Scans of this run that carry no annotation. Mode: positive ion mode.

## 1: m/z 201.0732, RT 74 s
201.074=999
128.144=64
140.107=56
95.049=54
141.055=51
137.060=45
93.070=45
130.086=42
123.081=41
97.028=39
139.076=38
159.022=38
98.060=35
123.044=34
97.065=32
155.070=32
95.086=31
113.060=30
81.070=30
86.097=29
183.066=29
99.044=28
111.081=28
151.076=27
141.996=27
109.101=26
156.102=26
109.065=26
127.039=26
137.097=26
79.055=26
165.091=25
112.076=25
111.044=24
141.065=22
169.049=22

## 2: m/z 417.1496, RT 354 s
417.150=999
382.156=216
357.129=200
171.117=182
364.145=140
350.130=137
189.146=128
188.143=125
105.070=123
322.135=122
336.151=121
93.070=121
368.140=119
95.049=115
107.086=112
119.086=108
109.065=102
304.125=102
143.086=101
145.101=101
381.174=100
354.163=96
147.081=89
173.096=89
131.086=89
81.034=87
137.060=85
332.120=85
97.065=83
177.091=83
81.070=81
364.186=81
149.096=81
155.070=80
189.091=80
135.080=77

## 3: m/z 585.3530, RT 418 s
585.354=999
95.049=135
119.086=105
485.337=101
107.086=101
133.065=91
105.070=82
123.080=79
121.065=76
91.054=73
135.080=72
93.070=71
109.065=70
95.085=68
111.044=64
550.238=64
318.243=63
97.065=62
196.133=61
131.086=61
159.080=61
147.080=61
161.096=60
94.065=60
121.101=60
553.327=60
89.060=59
133.101=59
81.070=58
151.076=56
145.101=53
96.081=52
567.233=51
213.128=51
139.039=49
171.117=47

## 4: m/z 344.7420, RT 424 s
229.182=999
214.159=626
344.742=186
230.188=168
215.162=55

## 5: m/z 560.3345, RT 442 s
560.334=999
542.323=124
127.039=123
486.298=107
156.102=100
81.070=79
109.065=76
113.060=72
468.288=70
95.049=65
93.070=64
119.085=64
107.086=64
105.070=60
135.080=57
123.080=56
83.049=54
95.086=53
133.101=52
524.316=51
79.055=51
97.065=50
111.044=50
145.101=49
131.086=47
121.101=45
147.080=45
189.091=45
125.059=43
159.117=42
149.096=42
149.060=42
450.277=41
109.101=41
238.974=41
195.101=38

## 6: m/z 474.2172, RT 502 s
474.218=999
456.212=243
370.214=177
394.258=174
95.049=151
352.203=140
109.065=133
376.248=131
81.070=126
95.086=120
107.086=118
142.086=110
135.080=104
165.091=104
119.086=104
93.070=102
133.101=94
457.224=94
302.212=93
121.101=92
145.101=92
105.070=92
157.101=90
109.101=88
320.223=88
439.208=87
161.096=85
159.081=85
159.117=85
149.097=85
147.080=81
123.080=79
147.117=77
99.044=74
111.044=74
97.065=73

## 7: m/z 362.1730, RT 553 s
115.039=999
155.107=975
345.208=918
345.170=788
327.162=724
95.086=686
127.075=679
83.049=670
189.058=643
119.086=635
121.101=618
330.173=562
81.070=545
153.128=543
181.122=536
263.164=532
97.065=526
299.166=521
111.044=506
109.101=491
107.086=489
85.065=481
133.101=478
163.112=458
93.070=444
91.054=389
135.117=350
149.096=348
105.070=346
327.197=345
95.049=340
131.086=338
145.101=332
123.080=331
147.117=323
137.096=317

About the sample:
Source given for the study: Ocean Environmental Samples
Instrument: Q Exactive
Method: Q Exactive LC-MS
Dataset: 220420 PlumesBlooms EnvMetabOrbi
MassIVE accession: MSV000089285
